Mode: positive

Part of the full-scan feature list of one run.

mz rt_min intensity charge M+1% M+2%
566.154 4.52 1.2e1 - - -
248.966 4.52 1.1e1 - - -
771.212 4.53 3.4e1 - - -
593.160 4.53 2.7e1 - - -
596.165 4.54 3.7e1 - - -
115.969 4.54 1.4e1 - - -
159.964 4.54 9.5e0 - - -
682.145 4.55 4.6e1 - - -
564.362 4.55 2.9e1 - - -
597.177 4.55 1.2e1 - - -
611.169 4.56 2.3e1 - - -
580.173 4.56 1.3e1 - - -
139.028 4.57 1.0e1 - - -
112.964 4.57 1.6e1 - - -
145.932 4.57 1.6e1 - - -
578.154 4.57 1.3e1 - - -
115.965 4.58 1.9e1 - - -
609.173 4.58 1.7e1 - - -
344.253 4.60 1.1e1 - - -
100.508 4.61 1.0e1 - - -
596.176 4.62 2.3e1 - - -
158.007 4.62 1.7e1 - - -
100.511 4.63 1.0e1 - - -
462.258 4.63 1.0e1 - - -
625.170 4.64 1.6e1 - - -
112.017 4.65 1.8e1 - - -
370.244 4.65 1.7e1 - - -
559.176 4.66 2.8e1 - - -
115.968 4.66 1.6e1 - - -
671.200 4.67 1.3e1 - - -
567.271 4.67 1.2e1 - - -
137.063 4.68 3.7e1 - - -
596.166 4.68 2.4e1 - - -
621.212 4.68 2.2e1 - - -
158.005 4.68 1.3e1 - - -
545.201 4.70 3.8e1 - - -
303.049 4.70 3.7e1 - - -
522.203 4.70 1.7e1 - - -
156.969 4.70 1.1e1 - - -
171.998 4.71 1.0e1 - - -
165.056 4.72 4.3e1 - - -
589.187 4.72 2.1e1 - - -
557.168 4.73 1.5e1 - - -
852.281 4.73 1.0e1 - - -
450.113 4.75 4.4e1 1 27 -
110.019 4.76 1.3e1 - - -
655.187 4.77 4.4e1 - - -
186.958 4.77 3.9e1 - - -
565.172 4.77 1.1e1 - - -
625.176 4.78 1.1e1 - - -
159.967 4.78 1.1e1 - - -
141.961 4.79 4.4e1 - - -
112.956 4.79 1.2e1 - - -
343.121 4.79 1.1e1 - - -
143.963 4.79 1.0e1 - - -
111.020 4.80 4.3e1 - - -
141.961 4.85 4.3e1 - - -
111.983 4.85 3.0e1 - - -
679.108 4.85 2.1e1 - - -
839.170 4.85 1.8e1 - - -
209.158 4.85 1.3e1 - - -
758.009 4.85 1.2e1 - - -
625.300 4.85 9.5e0 - - -
375.006 4.86 4.9e1 - - -
148.045 4.86 1.2e1 - - -
171.989 4.86 1.0e1 - - -
812.675 4.87 2.0e1 - - -
857.130 4.87 2.0e1 - - -
334.983 4.87 1.9e1 - - -
851.269 4.87 1.8e1 - - -
1625.344 4.88 2.2e1 - - -
800.183 4.88 2.1e1 - - -
1566.390 4.88 1.7e1 - - -
333.090 4.88 1.6e1 - - -
1263.338 4.88 1.6e1 - - -
1565.353 4.89 3.6e1 - - -
797.663 4.89 3.5e1 2 86 -
1595.348 4.89 3.4e1 1 62 -
827.131 4.89 2.8e1 - - -
1571.441 4.89 2.0e1 - - -
1511.402 4.89 1.8e1 - - -
783.162 4.89 1.7e1 - - -
814.165 4.89 1.0e1 - - -
649.088 4.90 3.3e1 - - -
414.068 4.90 1.8e1 - - -
787.187 4.90 1.3e1 - - -
784.175 4.90 1.2e1 - - -
770.216 4.90 4.4e1 - - -
413.068 4.90 3.0e1 - - -
809.638 4.90 1.5e1 - - -
182.985 4.90 1.1e1 - - -
510.134 4.92 1.7e1 - - -
677.176 4.93 4.2e1 - - -
578.052 4.93 1.3e1 - - -
117.935 4.93 1.2e1 - - -
578.155 4.94 2.5e1 - - -
145.929 4.94 1.6e1 - - -
625.186 4.94 1.5e1 - - -
143.960 4.95 9.1e0 - - -
596.167 4.96 1.8e1 - - -
